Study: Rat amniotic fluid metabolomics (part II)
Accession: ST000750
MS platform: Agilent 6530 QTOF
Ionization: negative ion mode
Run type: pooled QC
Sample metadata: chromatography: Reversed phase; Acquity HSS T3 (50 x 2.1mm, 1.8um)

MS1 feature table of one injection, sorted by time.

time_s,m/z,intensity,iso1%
514,911.205,1.4e3,48
514,605.048,9.8e2,-
514,539.066,9.8e2,36
514,549.095,1.9e3,23
514,533.052,1.6e3,21
514,679.052,9.8e2,32
515,471.080,3.7e3,28
515,611.067,1.5e3,38
517,203.019,1.1e3,-
518,269.010,1.1e3,-
519,203.022,1.1e3,-
520,232.917,1.2e3,-
521,248.961,1.8e3,-
523,304.079,1.2e3,-
525,372.902,9.4e2,-
526,359.125,2.2e3,22
527,175.959,1.2e3,-
528,132.867,2.1e3,-
528,378.917,9.6e2,-
529,207.931,1.3e3,-
530,197.023,1.1e3,-
531,221.947,1.1e3,-
531,333.008,9.3e2,-
534,393.159,9.6e2,-
535,467.080,1.5e3,-
535,551.113,1.4e3,25
535,348.321,1.3e3,-
535,484.126,1.2e3,-
535,717.292,4.1e3,47
535,473.097,2.8e3,30
535,545.096,2.8e3,32
535,785.278,2.0e3,-
535,613.084,1.4e3,27
536,393.154,1.1e3,-
536,535.068,9.4e2,-
537,136.863,9.5e2,-
540,300.900,1.1e3,-
540,221.947,1.0e3,-
541,178.977,1.5e3,-
542,166.924,1.6e3,-
542,157.011,1.0e3,-
546,130.962,1.5e3,-
547,304.913,1.9e3,-
547,178.975,1.8e3,-
547,197.023,1.1e3,-
549,363.180,1.4e3,-
549,207.050,1.1e3,-
554,197.024,1.1e3,-
554,170.942,9.9e2,-
555,191.019,9.8e2,-
555,355.057,1.2e3,-
556,365.085,3.0e3,24
557,255.233,9.4e2,-
557,215.032,1.1e3,-
562,197.021,1.2e3,-
563,957.969,1.3e3,-
565,345.134,1.8e3,-
565,378.918,1.1e3,-
565,230.956,1.1e3,-
569,207.931,1.6e3,-
569,347.150,1.2e3,-
569,224.062,1.1e3,-
570,197.023,1.1e3,-
571,159.102,3.0e3,-
573,417.118,3.5e3,27
574,207.050,9.6e2,-
576,197.023,9.8e2,-
577,957.969,1.2e3,-
577,161.046,1.4e3,-
578,248.961,2.2e3,-
580,372.901,9.5e2,-
580,146.936,9.9e2,-
581,215.033,1.1e3,-
582,197.021,1.0e3,-
583,197.023,1.1e3,-
583,207.931,1.4e3,-
587,130.961,1.3e3,-
588,170.943,9.7e2,-
589,300.902,1.1e3,-
592,136.862,9.7e2,-
593,230.955,1.1e3,-
593,265.851,9.4e2,-
593,485.175,1.2e3,-
594,483.176,1.9e3,-
595,493.205,1.0e3,-
596,239.903,1.0e3,-
597,221.946,1.3e3,-
597,325.177,1.3e3,-
597,335.206,1.1e3,-
599,215.032,1.1e3,-
601,256.954,1.1e3,-
601,159.102,9.6e2,-
606,207.836,9.3e2,-
607,157.012,1.1e3,-
607,145.086,1.5e3,-
608,355.169,9.5e2,-
610,197.023,1.0e3,-
611,304.914,1.8e3,-
612,207.051,1.0e3,-
613,178.975,1.8e3,-
618,283.266,9.6e2,-
618,378.915,1.1e3,-
621,130.961,1.5e3,-
622,134.866,2.3e3,-
622,300.901,1.1e3,-
623,224.062,1.2e3,-
623,261.133,1.1e3,-
624,868.396,1.4e3,69
627,372.901,1.0e3,-
631,255.233,9.3e2,-
632,248.963,1.4e3,-
632,146.937,1.0e3,-
634,255.065,1.2e3,-
634,256.954,9.7e2,-
635,161.045,1.4e3,-
635,136.863,9.9e2,-
635,178.973,1.2e3,-
639,235.925,1.3e3,-
640,219.846,9.8e2,-
641,317.116,1.4e3,-
641,283.263,1.0e3,-
642,256.956,1.0e3,-
644,363.182,1.3e3,-
645,130.959,1.5e3,-
645,300.904,9.9e2,-
646,209.077,2.1e3,-
646,152.979,9.5e2,-
647,179.053,9.3e2,-
648,957.974,1.1e3,-
650,205.839,9.3e2,-
652,300.902,1.1e3,-
653,224.062,1.4e3,-
653,230.956,1.3e3,-
655,159.102,1.0e3,-
658,197.021,1.0e3,-
659,197.023,1.1e3,-
660,378.918,1.3e3,-
660,205.839,1.1e3,-
662,136.863,9.9e2,-
663,256.955,1.0e3,-
663,265.851,1.0e3,-
664,301.070,1.3e3,-
665,317.115,1.1e3,-
667,171.102,3.3e3,-
667,178.972,1.4e3,-
667,232.916,2.1e3,-
667,161.045,1.3e3,-
668,146.938,9.5e2,-
671,230.955,1.2e3,-
671,255.232,1.0e3,-
672,215.869,1.0e3,-
673,255.235,9.9e2,-
674,238.931,1.1e3,-
674,130.959,1.6e3,-
675,207.931,1.8e3,-
675,240.917,9.4e2,-
676,258.090,9.6e2,-
685,205.839,9.7e2,-
686,175.959,9.4e2,-
687,207.051,1.0e3,-
688,372.901,1.3e3,-
689,130.957,1.8e3,-
691,239.903,1.0e3,-
693,600.390,3.9e3,32
694,256.954,1.1e3,-
695,213.082,1.4e3,-
696,179.054,9.3e2,-
697,197.022,9.3e2,-
698,207.836,9.8e2,-
698,300.902,1.0e3,-
699,255.822,9.6e2,-
702,267.846,1.0e3,-
704,159.102,3.0e3,13
704,265.851,1.0e3,-
706,130.958,1.5e3,-
707,230.955,1.3e3,-
708,248.961,2.1e3,-
709,239.903,1.1e3,-
712,255.112,1.1e3,-
713,205.839,1.1e3,-
713,381.106,9.9e2,-
716,347.150,3.3e3,28
719,175.959,1.2e3,-
720,136.863,9.5e2,-
722,238.079,9.6e2,-
722,215.869,1.0e3,-
725,207.052,1.0e3,-
726,265.850,1.2e3,-
726,239.903,1.1e3,-
727,207.931,1.7e3,-
727,255.823,9.8e2,-
729,331.130,1.3e3,37
729,255.113,1.1e3,-
729,982.998,1.3e3,-
730,219.847,1.1e3,-
730,178.975,1.8e3,-
731,170.943,1.0e3,-
733,113.989,1.0e3,-
733,232.916,1.9e3,-
733,272.152,1.4e3,-
736,171.102,1.0e3,-
737,255.233,1.2e3,-
737,283.263,1.1e3,-
738,161.044,1.1e3,-
738,197.022,1.0e3,-
746,225.063,1.1e3,-
747,178.975,1.8e3,-
749,131.071,1.1e3,-
751,230.954,1.2e3,-
751,246.075,9.8e2,-
752,152.979,1.3e3,-
752,300.902,1.1e3,-
752,224.563,9.6e2,-
752,130.955,2.0e3,-
754,257.819,1.0e3,-
754,161.046,1.0e3,-
755,957.970,1.4e3,-
756,301.119,1.8e3,-
757,221.843,9.5e2,-
757,146.937,1.1e3,-
758,256.953,9.8e2,-
759,207.836,1.2e3,-
761,215.868,1.2e3,-
762,175.959,1.2e3,-
763,219.849,9.5e2,-
763,130.952,1.9e3,-
766,190.928,1.7e3,-
766,239.127,1.2e3,-
766,224.563,9.7e2,-
768,713.471,9.5e2,-
770,173.117,2.4e3,-
771,130.954,1.9e3,-
771,205.840,1.3e3,-
771,144.924,1.0e3,-
771,246.075,1.0e3,-
772,255.232,1.1e3,-
773,256.073,1.1e3,-
774,716.852,1.5e3,59
774,248.964,1.4e3,-
775,257.821,1.0e3,-
776,197.022,9.7e2,-
776,178.974,1.9e3,-
777,248.961,2.0e3,-
779,201.112,1.0e3,-
780,331.154,1.5e3,-
780,238.931,9.8e2,-
781,269.046,2.0e3,-
781,201.115,1.2e3,-
782,178.975,1.6e3,-
783,313.119,1.7e3,-
783,175.961,9.8e2,-
786,161.047,1.0e3,-
788,239.901,1.0e3,-
788,230.955,1.1e3,-
788,207.050,9.3e2,-
792,146.938,1.1e3,-
794,300.903,1.1e3,-
795,239.904,1.1e3,-
796,188.950,1.0e3,-
796,256.953,9.8e2,-
800,269.176,1.3e3,-
801,223.097,3.6e3,-
801,440.887,9.3e2,-
802,161.045,1.1e3,-
804,283.264,1.1e3,-
805,300.901,1.1e3,-
806,257.819,1.3e3,-
806,313.119,1.4e3,-
808,215.868,1.1e3,-
808,238.930,9.9e2,-
809,163.896,9.5e2,-
809,190.930,1.7e3,-
809,283.266,9.6e2,-
811,238.077,1.1e3,-
811,255.235,1.0e3,-
811,255.823,1.3e3,-
812,381.122,2.2e3,23
812,345.144,2.0e3,-
812,239.903,1.1e3,-
813,267.848,9.9e2,-
814,943.999,4.6e3,104
814,954.993,1.1e3,95
814,185.118,9.4e2,-
817,248.961,1.9e3,-
817,238.080,1.1e3,-
824,267.848,1.1e3,-
825,146.936,9.7e2,-
827,207.837,1.4e3,-
828,134.869,2.0e3,-
828,238.077,1.3e3,37
829,257.817,1.1e3,-
830,230.954,1.1e3,-
830,265.851,1.3e3,-
832,258.056,1.0e3,-
833,219.847,1.5e3,-
834,179.054,1.0e3,-
834,224.563,1.9e3,-
834,205.840,1.5e3,-
834,136.863,9.3e2,-
835,238.080,1.1e3,-
835,246.076,1.0e3,-
836,146.936,1.2e3,-
836,162.837,1.3e3,-
838,381.122,2.3e3,34
838,345.146,1.9e3,24
838,207.933,1.2e3,-
839,221.843,1.0e3,-
840,205.838,1.7e3,-
840,239.902,1.2e3,-
844,313.119,2.7e3,26
846,258.059,1.3e3,-
846,230.954,1.1e3,-
847,178.971,1.5e3,-
849,233.082,1.2e3,-
850,178.974,1.8e3,-
852,225.065,2.2e3,-
852,228.161,1.6e3,-
852,235.925,1.5e3,-
853,251.129,9.6e2,-
854,389.197,4.2e3,26
854,239.903,1.2e3,-
855,134.869,1.7e3,-
855,255.822,1.4e3,-
855,267.032,1.2e3,-
855,267.848,1.0e3,-
857,173.118,9.5e2,-
858,215.869,1.4e3,-
858,187.134,9.8e2,-
859,180.973,3.8e3,-
860,258.056,1.2e3,-
860,283.264,1.0e3,-
862,246.076,9.9e2,-
863,238.076,1.4e3,-
863,136.862,1.0e3,-
863,217.866,9.5e2,-
865,178.972,1.3e3,-
866,347.187,2.0e3,-
867,238.931,1.2e3,-
867,146.936,1.1e3,-
868,258.058,9.3e2,-
869,313.120,2.9e3,18
871,280.168,1.4e3,-
872,329.192,1.3e3,-
872,361.127,1.6e3,-
873,115.040,2.3e3,-
874,265.852,1.3e3,-
874,215.867,1.2e3,-
877,134.867,1.8e3,-
878,225.149,2.8e3,-
878,117.929,9.9e2,-
880,225.065,2.3e3,-
880,413.199,1.1e3,-
882,291.125,2.2e3,32
882,134.865,1.9e3,-
883,258.055,1.5e3,-
885,175.959,1.2e3,-
886,248.961,2.2e3,-
886,221.843,1.1e3,-
887,134.869,1.6e3,-
887,207.933,1.3e3,-
888,161.045,1.0e3,-
888,187.133,9.3e2,-
891,219.847,1.3e3,-
892,254.148,1.9e3,-
894,104.954,1.4e3,-
895,219.845,1.3e3,-
895,372.901,1.2e3,-
896,215.129,1.4e3,-
898,117.929,1.1e3,-
898,239.903,1.2e3,-
900,134.890,1.0e3,-
901,300.902,1.1e3,-
906,221.844,9.3e2,-
906,289.106,2.3e3,-
906,357.093,1.2e3,-
907,187.133,1.3e3,-
908,146.936,9.4e2,-
910,238.078,2.5e3,28
910,217.865,9.8e2,-
911,258.055,1.2e3,-
912,248.961,2.1e3,-
913,134.890,1.1e3,-
914,175.961,1.0e3,-
917,238.079,2.2e3,-
918,199.134,1.5e3,-
918,170.943,9.5e2,-
919,230.953,9.9e2,-
920,323.150,2.4e3,-
921,251.093,3.7e3,24
921,207.101,1.8e3,-
922,345.132,1.6e3,29
922,178.972,1.5e3,-
922,255.822,1.2e3,-
922,134.889,1.2e3,-
923,329.140,1.5e3,-
923,146.939,1.2e3,-
924,134.865,1.9e3,-
924,255.232,1.1e3,-
924,129.974,9.4e2,-
927,293.139,3.5e3,-
